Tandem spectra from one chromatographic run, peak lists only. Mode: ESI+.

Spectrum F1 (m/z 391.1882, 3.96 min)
(389.254 : 6)
(278.101 : 4)
(235.114 : 8)
(234.113 : 100)
(232.093 : 6)
(222.041 : 6)
(192.066 : 14)
(179.054 : 8)
(178.050 : 52)
(166.051 : 10)

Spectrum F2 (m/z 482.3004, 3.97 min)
(482.299 : 42)
(453.261 : 3)
(452.263 : 33)
(451.259 : 97)
(435.256 : 4)
(434.252 : 30)
(433.249 : 100)
(423.259 : 3)
(397.208 : 4)
(394.223 : 8)
(393.216 : 11)
(379.195 : 8)
(376.209 : 3)
(375.208 : 8)
(202.161 : 7)
(190.162 : 10)
(162.127 : 5)
(126.094 : 4)

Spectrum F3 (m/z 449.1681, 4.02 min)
(449.166 : 32)
(447.235 : 7)
(428.265 : 5)
(421.154 : 5)
(373.110 : 4)
(338.084 : 4)
(337.088 : 28)
(336.084 : 100)
(336.036 : 6)
(297.100 : 7)
(289.140 : 4)
(289.091 : 5)
(270.154 : 6)
(268.096 : 10)
(256.059 : 4)
(240.973 : 4)
(213.128 : 5)
(191.113 : 5)
(189.126 : 5)
(178.060 : 5)
(176.143 : 5)
(175.071 : 4)
(161.102 : 5)
(154.086 : 5)
(137.091 : 6)
(133.101 : 4)
(120.081 : 6)
(115.077 : 6)

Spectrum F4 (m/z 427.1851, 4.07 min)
(362.224 : 5)
(335.242 : 4)
(334.235 : 19)
(316.222 : 4)
(305.209 : 9)
(288.208 : 10)
(287.199 : 33)
(278.221 : 5)
(277.214 : 14)
(269.188 : 8)
(269.098 : 15)
(268.097 : 100)
(260.208 : 5)
(259.206 : 17)
(259.174 : 4)
(252.161 : 4)
(241.194 : 14)
(202.106 : 5)
(172.094 : 4)
(163.112 : 4)
(161.132 : 7)
(149.134 : 7)
(147.115 : 5)
(145.102 : 5)
(135.118 : 7)
(133.103 : 4)
(121.103 : 5)
(105.074 : 5)

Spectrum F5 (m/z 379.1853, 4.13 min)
(377.211 : 11)
(335.224 : 4)
(324.211 : 4)
(313.142 : 5)
(289.209 : 4)
(285.148 : 5)
(279.120 : 5)
(268.091 : 7)
(251.141 : 5)
(250.110 : 5)
(233.114 : 6)
(223.148 : 6)
(220.097 : 100)
(220.061 : 4)
(217.086 : 5)
(216.117 : 5)
(209.122 : 7)
(202.108 : 21)
(193.102 : 5)
(169.099 : 6)
(157.099 : 5)
(156.080 : 10)
(145.049 : 6)
(133.974 : 10)
(129.020 : 4)
(123.123 : 5)
(123.081 : 5)
(119.076 : 20)

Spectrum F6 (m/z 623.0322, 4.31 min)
(623.032 : 93)
(559.020 : 4)
(558.017 : 29)
(541.008 : 12)
(540.006 : 100)
(478.989 : 4)
(477.990 : 38)
(475.994 : 23)
(457.983 : 7)
(455.989 : 19)
(415.972 : 15)
(413.976 : 14)
(395.966 : 4)
(393.971 : 21)
(373.961 : 4)
(353.956 : 4)
(351.960 : 10)
(333.949 : 4)
(331.953 : 11)
(329.956 : 5)
(291.939 : 4)
(290.927 : 4)
(289.943 : 6)
(287.948 : 4)
(269.937 : 4)

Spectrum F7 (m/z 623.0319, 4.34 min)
(623.032 : 90)
(559.018 : 5)
(558.017 : 33)
(541.008 : 15)
(540.005 : 100)
(478.987 : 5)
(477.989 : 38)
(475.994 : 25)
(457.983 : 8)
(455.987 : 22)
(416.957 : 4)
(415.972 : 15)
(413.977 : 13)
(395.966 : 5)
(393.970 : 24)
(373.962 : 4)
(353.959 : 5)
(351.959 : 8)
(333.947 : 4)
(331.954 : 12)
(329.958 : 4)
(291.941 : 4)
(290.928 : 4)
(289.942 : 7)
(287.948 : 5)

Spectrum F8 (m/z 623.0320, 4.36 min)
(623.032 : 99)
(558.016 : 30)
(541.009 : 12)
(540.006 : 100)
(478.986 : 5)
(477.989 : 37)
(475.993 : 24)
(457.982 : 6)
(455.987 : 19)
(415.973 : 15)
(413.975 : 13)
(393.970 : 19)
(373.963 : 4)
(353.955 : 4)
(351.960 : 8)
(331.953 : 9)
(290.927 : 4)
(289.943 : 6)
(287.948 : 4)
(125.992 : 4)

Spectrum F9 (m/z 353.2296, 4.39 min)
(353.227 : 100)
(351.219 : 5)
(351.182 : 5)
(335.177 : 7)
(331.215 : 5)
(287.106 : 6)
(286.941 : 6)
(277.225 : 5)
(275.196 : 6)
(269.191 : 6)
(263.195 : 7)
(247.943 : 5)
(247.082 : 6)
(235.131 : 6)
(229.065 : 7)
(226.985 : 5)
(221.107 : 5)
(213.037 : 5)
(204.962 : 6)
(199.153 : 6)
(186.110 : 5)
(175.111 : 6)
(162.148 : 6)
(161.134 : 8)
(147.116 : 9)
(113.094 : 5)
(107.050 : 5)
(102.094 : 7)

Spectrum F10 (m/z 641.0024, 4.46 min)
(603.020 : 17)
(602.019 : 100)
(544.272 : 12)
(540.006 : 22)
(539.888 : 12)
(534.107 : 11)
(518.004 : 10)
(495.157 : 11)
(415.094 : 11)
(409.176 : 12)
(407.137 : 11)
(359.218 : 12)
(298.103 : 15)
(297.102 : 24)
(296.096 : 46)
(296.043 : 12)
(268.097 : 27)
(257.161 : 11)
(252.035 : 10)
(200.147 : 13)
(193.079 : 14)
(173.052 : 16)
(163.120 : 11)
(158.115 : 12)
(157.132 : 13)
(148.053 : 11)
(139.112 : 10)
(115.052 : 10)

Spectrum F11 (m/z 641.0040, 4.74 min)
(641.009 : 13)
(622.047 : 7)
(617.312 : 8)
(605.246 : 6)
(604.340 : 7)
(603.026 : 10)
(602.027 : 100)
(594.203 : 10)
(582.025 : 10)
(527.314 : 6)
(506.209 : 6)
(428.206 : 7)
(415.214 : 7)
(405.029 : 7)
(392.290 : 6)
(321.203 : 7)
(320.997 : 6)
(317.140 : 6)
(305.041 : 6)
(280.151 : 6)
(259.170 : 7)
(241.144 : 6)
(234.114 : 6)
(231.101 : 6)
(198.982 : 5)
(185.080 : 7)
(167.054 : 11)
(120.082 : 7)

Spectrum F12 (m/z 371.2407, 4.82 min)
(371.242 : 100)
(369.389 : 10)
(354.235 : 9)
(353.970 : 8)
(353.231 : 37)
(352.197 : 7)
(351.179 : 8)
(331.966 : 6)
(331.056 : 7)
(313.125 : 7)
(311.051 : 7)
(276.988 : 7)
(270.984 : 9)
(269.991 : 6)
(248.105 : 6)
(243.961 : 7)
(239.058 : 6)
(231.098 : 8)
(219.174 : 22)
(194.121 : 6)
(187.054 : 11)
(173.085 : 16)
(159.126 : 7)
(136.995 : 8)
(136.065 : 12)
(123.120 : 8)
(105.074 : 7)
(102.092 : 11)

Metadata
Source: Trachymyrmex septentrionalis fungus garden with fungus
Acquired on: maXis
Study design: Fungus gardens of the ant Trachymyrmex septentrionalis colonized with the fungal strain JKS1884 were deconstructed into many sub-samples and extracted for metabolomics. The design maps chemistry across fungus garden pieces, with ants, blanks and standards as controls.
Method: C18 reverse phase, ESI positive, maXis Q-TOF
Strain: JKS1884
Material: fungus garden
Extract: dichloromethane-methanol 2:1
Study: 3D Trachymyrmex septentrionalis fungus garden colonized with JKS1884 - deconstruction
